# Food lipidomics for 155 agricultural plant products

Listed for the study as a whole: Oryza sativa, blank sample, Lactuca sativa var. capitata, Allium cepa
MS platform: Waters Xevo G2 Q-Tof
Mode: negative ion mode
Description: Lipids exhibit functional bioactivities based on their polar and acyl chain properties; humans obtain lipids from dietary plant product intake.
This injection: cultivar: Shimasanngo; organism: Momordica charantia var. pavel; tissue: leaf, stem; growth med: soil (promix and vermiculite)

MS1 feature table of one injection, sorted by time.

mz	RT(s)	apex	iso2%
300.202	675	2.7e2	-
219.845	675	3.0e2	-
670.461	675	4.2e2	-
320.717	676	3.4e2	-
756.443	676	4.9e2	-
693.442	676	4.1e2	-
255.826	676	2.7e2	-
199.808	677	2.4e2	-
107.025	677	2.1e2	-
197.810	677	5.7e2	-
937.526	677	2.8e2	-
144.886	677	2.7e2	-
951.509	677	2.0e2	-
144.882	677	4.6e2	-
142.883	677	3.5e2	-
124.053	678	2.2e2	-
673.475	678	4.5e2	-
219.844	678	2.2e2	-
127.053	678	2.0e2	-
148.050	678	2.6e2	-
952.519	679	2.7e2	-
695.471	679	4.4e2	-
134.035	679	3.0e2	-
112.999	679	4.1e2	-
732.437	679	2.5e2	-
136.051	680	2.4e2	-
121.036	680	2.8e2	-
124.049	680	2.1e2	-
670.450	680	5.2e2	-
142.882	680	3.8e2	-
756.442	680	2.4e2	-
187.943	681	2.8e2	-
257.818	681	2.3e2	-
195.810	681	6.0e2	-
322.709	681	3.4e2	-
148.052	681	3.1e2	-
691.426	681	3.7e2	-
937.521	682	3.1e2	-
320.718	682	3.0e2	-
101.938	682	2.6e2	-
133.044	682	2.0e2	-
199.807	682	2.1e2	-
670.462	682	5.9e2	-
136.052	682	2.8e2	-
672.477	683	4.2e2	-
938.537	683	2.4e2	-
146.966	683	6.0e2	-
123.058	683	2.1e2	-
197.805	683	5.8e2	-
299.201	683	7.3e2	-
691.442	684	4.8e2	-
195.810	684	3.7e2	-
322.719	684	2.2e2	-
137.026	685	2.2e2	-
134.039	685	2.4e2	-
219.843	685	2.2e2	-
693.450	685	7.0e2	-
672.483	685	2.6e2	-
695.470	686	4.6e2	-
144.879	686	2.1e2	-
119.950	686	2.0e2	-
197.808	686	4.6e2	-
156.896	686	3.6e2	-
134.035	686	2.5e2	-
758.462	686	2.4e2	-
142.884	686	2.6e2	-
695.457	687	4.3e2	-
148.051	687	2.5e2	-
430.639	687	2.1e2	-
937.536	687	2.8e2	-
138.022	688	2.1e2	-
219.847	688	3.4e2	-
756.426	688	2.4e2	-
695.482	688	2.3e2	-
144.882	688	3.3e2	-
124.052	688	3.2e2	-
106.040	689	3.4e2	-
694.455	689	4.6e2	-
697.485	689	2.8e2	-
123.055	689	2.2e2	-
195.812	689	6.0e2	-
219.843	690	3.4e2	-
243.903	690	2.4e2	-
695.471	690	3.8e2	-
142.881	690	2.9e2	-
130.041	690	2.2e2	-
146.968	690	2.7e2	-
693.444	691	5.8e2	-
299.205	691	5.7e2	-
696.471	691	2.8e2	-
243.899	691	2.7e2	-
754.424	691	2.3e2	-
938.536	691	3.2e2	-
136.050	692	1.9e2	-
672.469	692	3.2e2	-
122.037	692	2.8e2	-
197.810	692	3.7e2	-
243.902	692	3.2e2	-
692.433	692	2.0e2	-
219.845	693	4.5e2	-
300.207	693	2.4e2	-
485.287	693	2.1e2	-
139.007	693	4.7e2	-
697.471	693	2.7e2	-
938.542	693	2.3e2	-
137.029	694	2.1e2	-
695.461	694	4.6e2	-
732.454	694	2.8e2	-
106.040	695	2.5e2	-
670.453	696	4.4e2	-
322.722	696	4.2e2	-
938.536	696	2.1e2	-
146.968	696	4.1e2	-
320.718	696	4.1e2	-
673.482	696	2.3e2	-
180.842	697	6.9e2	-
255.826	697	2.7e2	-
148.050	697	2.1e2	-
142.883	697	3.3e2	-
199.802	697	2.7e2	-
231.933	697	2.1e2	-
201.956	697	2.0e2	-
691.441	698	5.1e2	-
937.540	698	2.6e2	-
144.883	698	3.6e2	-
123.054	698	2.8e2	-
694.456	698	2.5e2	-
110.038	698	2.1e2	-
672.474	698	3.8e2	-
221.842	698	2.4e2	-
257.818	698	1.9e2	-
756.453	699	2.8e2	-
732.450	699	2.7e2	-
219.842	699	2.2e2	-
299.202	699	4.7e2	-
695.468	699	7.2e2	-
951.520	699	2.8e2	-
322.712	700	3.5e2	-
101.936	700	2.4e2	-
243.899	701	3.3e2	-
320.718	701	4.7e2	-
318.720	701	2.4e2	-
937.544	701	4.3e2	-
159.977	701	3.4e2	-
136.050	701	2.1e2	-
697.485	701	2.1e2	-
952.516	701	2.0e2	-
691.437	701	7.1e2	-
112.980	702	2.1e2	-
695.475	702	4.0e2	-
123.057	702	2.3e2	-
322.715	702	5.2e2	-
695.463	703	5.9e2	-
299.204	703	5.2e2	-
219.849	703	2.8e2	-
694.458	703	2.6e2	-
106.039	704	2.4e2	-
195.809	704	3.9e2	-
756.443	704	3.0e2	-
693.451	705	7.8e2	-
257.821	705	2.3e2	-
130.042	705	3.9e2	-
318.718	705	2.1e2	-
939.544	705	3.2e2	-
697.474	705	2.5e2	-
754.441	705	2.2e2	-
324.713	706	3.1e2	-
106.040	706	2.1e2	-
757.444	706	1.9e2	-
695.471	706	6.1e2	-
734.468	706	2.4e2	-
299.204	706	3.7e2	-
938.532	707	3.9e2	-
951.517	707	3.0e2	-
754.430	707	3.1e2	-
101.936	707	3.1e2	-
670.454	708	4.6e2	-
199.806	708	3.0e2	-
136.051	708	1.9e2	-
197.811	708	6.0e2	-
697.483	708	3.8e2	-
673.467	708	2.2e2	-
255.826	708	3.1e2	-
733.450	708	2.6e2	-
187.939	708	2.5e2	-
322.724	708	2.4e2	-
144.883	709	5.5e2	-
320.715	709	2.9e2	-
221.841	709	2.4e2	-
123.057	709	2.8e2	-
130.042	709	2.0e2	-
142.885	710	2.7e2	-
299.199	710	4.4e2	-
754.419	710	3.4e2	-
159.973	710	3.0e2	-
322.717	710	4.2e2	-
691.438	710	3.9e2	-
150.071	710	2.8e2	-
694.462	711	2.5e2	-
754.435	711	2.0e2	-
142.881	712	3.0e2	-
146.966	713	5.9e2	-
937.532	713	3.2e2	-
732.433	713	2.9e2	-
672.469	713	2.7e2	-
320.715	713	2.4e2	-
299.207	713	4.6e2	-
199.805	713	4.1e2	-
322.720	713	3.0e2	-
142.884	713	4.3e2	-
219.847	713	3.3e2	-
754.428	714	3.3e2	-
119.947	714	2.5e2	-
148.056	714	2.4e2	-
695.465	715	3.9e2	-
782.454	715	2.0e2	-
231.934	715	2.8e2	-
732.433	716	3.2e2	-
694.451	716	3.8e2	-
199.804	716	3.4e2	-
187.945	716	2.7e2	-
952.515	716	2.6e2	-
255.823	717	2.2e2	-
734.459	717	2.2e2	-
148.049	717	2.0e2	-
693.451	717	7.8e2	-
187.940	717	2.6e2	-
322.715	717	4.0e2	-
144.881	717	4.0e2	-
937.528	718	3.0e2	-
159.971	718	2.9e2	-
134.033	718	2.0e2	-
243.901	718	4.2e2	-
754.433	718	3.2e2	-
697.480	718	2.9e2	-
318.721	718	2.1e2	-
221.841	719	3.5e2	-
756.433	719	2.2e2	-
695.470	719	6.9e2	-
691.436	719	5.0e2	-
672.470	720	3.8e2	-
299.204	720	5.0e2	-
224.899	720	2.0e2	-
732.445	720	2.1e2	-
243.903	721	2.3e2	-
195.812	722	5.2e2	-
124.054	722	2.2e2	-
693.456	722	7.0e2	-
322.713	722	4.9e2	-
734.467	722	2.0e2	-
148.054	722	2.9e2	-
106.042	722	2.2e2	-
255.825	722	1.9e2	-
182.839	723	2.0e2	-
245.893	723	1.9e2	-
197.809	723	7.5e2	-
324.708	723	2.5e2	-
756.448	724	2.2e2	-
694.452	724	2.8e2	-
697.478	725	4.3e2	-
699.501	725	2.4e2	-
137.034	725	2.0e2	-
320.718	726	4.4e2	-
758.462	726	3.8e2	-
221.839	726	2.6e2	-
937.526	726	2.0e2	-
216.880	726	2.0e2	-
199.807	726	3.3e2	-
134.037	727	2.3e2	-
695.470	727	7.3e2	-
123.055	727	2.4e2	-
219.838	728	4.7e2	-
101.933	728	2.5e2	-
124.050	728	3.8e2	-
195.813	729	5.9e2	-
243.896	730	2.7e2	-
756.431	731	2.8e2	-
754.426	731	2.6e2	-
127.050	731	2.1e2	-
693.444	731	7.1e2	-
299.200	731	4.7e2	-
322.720	731	3.6e2	-
219.846	731	3.6e2	-
320.716	731	4.5e2	-
146.963	731	3.6e2	-
202.939	732	2.2e2	-
732.449	732	2.9e2	-
300.205	732	3.8e2	-
691.445	732	2.9e2	-
101.932	732	1.9e2	-
199.806	733	3.2e2	-
670.447	733	6.5e2	-
195.809	733	5.0e2	-
122.036	733	2.5e2	-
756.442	733	2.5e2	-
123.055	733	2.4e2	-
180.859	734	2.7e2	-
187.946	734	2.9e2	-
107.026	734	2.3e2	-
177.859	734	2.1e2	-
693.451	734	6.2e2	-
106.041	735	2.9e2	-
197.809	735	6.4e2	-
672.474	735	4.1e2	-
123.058	736	2.8e2	-
187.941	736	2.4e2	-
144.882	736	3.9e2	-
162.891	736	2.1e2	-
732.458	736	2.0e2	-
756.458	736	3.6e2	-
137.011	736	2.7e2	-
257.822	736	2.2e2	-
146.966	737	5.2e2	-
697.480	737	3.8e2	-
142.881	737	3.6e2	-
320.719	737	3.5e2	-
130.040	737	2.0e2	-
127.050	737	2.4e2	-
430.639	737	2.3e2	-
691.435	737	4.9e2	-
197.805	738	5.2e2	-
299.206	738	7.2e2	-
195.810	739	4.1e2	-
134.037	739	2.5e2	-
159.973	739	2.0e2	-
121.042	739	1.9e2	-
734.464	739	2.1e2	-
219.846	739	3.1e2	-
197.807	740	5.2e2	-
693.445	740	5.2e2	-
697.493	740	3.0e2	-
732.439	740	2.7e2	-
130.989	741	2.2e2	-
201.957	741	2.6e2	-
187.945	741	4.1e2	-
144.882	741	4.0e2	-
221.845	741	2.2e2	-
320.715	742	5.3e2	-
691.440	742	4.8e2	-
146.965	742	5.8e2	-
219.844	742	3.8e2	-
195.814	742	3.6e2	-
938.532	742	2.6e2	-
197.808	742	6.1e2	-
693.454	742	5.9e2	-
756.440	743	3.7e2	-
255.823	743	2.0e2	-
672.472	744	4.6e2	-
937.542	744	2.7e2	-
123.055	744	2.8e2	-
137.032	744	2.3e2	-
692.432	744	2.3e2	-
146.966	744	4.2e2	-
734.457	744	2.7e2	-
699.486	744	2.2e2	-
106.040	744	2.5e2	-
732.442	745	2.0e2	-
671.469	745	7.1e2	-
159.977	745	3.2e2	-
697.478	746	4.5e2	-
142.881	747	3.0e2	-
157.934	747	2.1e2	-
134.036	747	2.6e2	-
754.437	747	2.6e2	-
187.940	747	2.0e2	-
219.846	747	4.4e2	-
758.469	747	3.7e2	-
201.957	748	2.6e2	-
182.832	748	3.0e2	-
181.935	748	2.0e2	-
100.931	748	7.7e2	-
695.457	748	5.5e2	-
136.050	748	3.0e2	-
938.531	749	3.2e2	-
693.444	750	7.9e2	-
937.546	750	2.4e2	-
672.472	750	3.2e2	-
197.807	750	5.6e2	-
754.439	750	3.9e2	-
322.719	750	2.8e2	-
136.049	750	2.4e2	-
182.836	750	2.3e2	-
697.469	751	3.0e2	-
123.055	751	2.9e2	-
694.441	752	2.7e2	-
199.806	752	4.0e2	-
158.935	752	2.2e2	-
110.036	752	1.9e2	-
299.203	752	5.0e2	-
146.963	752	3.3e2	-
697.482	752	2.7e2	-
124.047	752	2.5e2	-
699.493	753	3.4e2	-
199.803	753	2.3e2	-
195.810	753	4.5e2	-
231.925	753	3.2e2	-
732.454	753	3.0e2	-
146.967	753	2.8e2	-
672.471	754	2.6e2	-
756.449	754	3.3e2	-
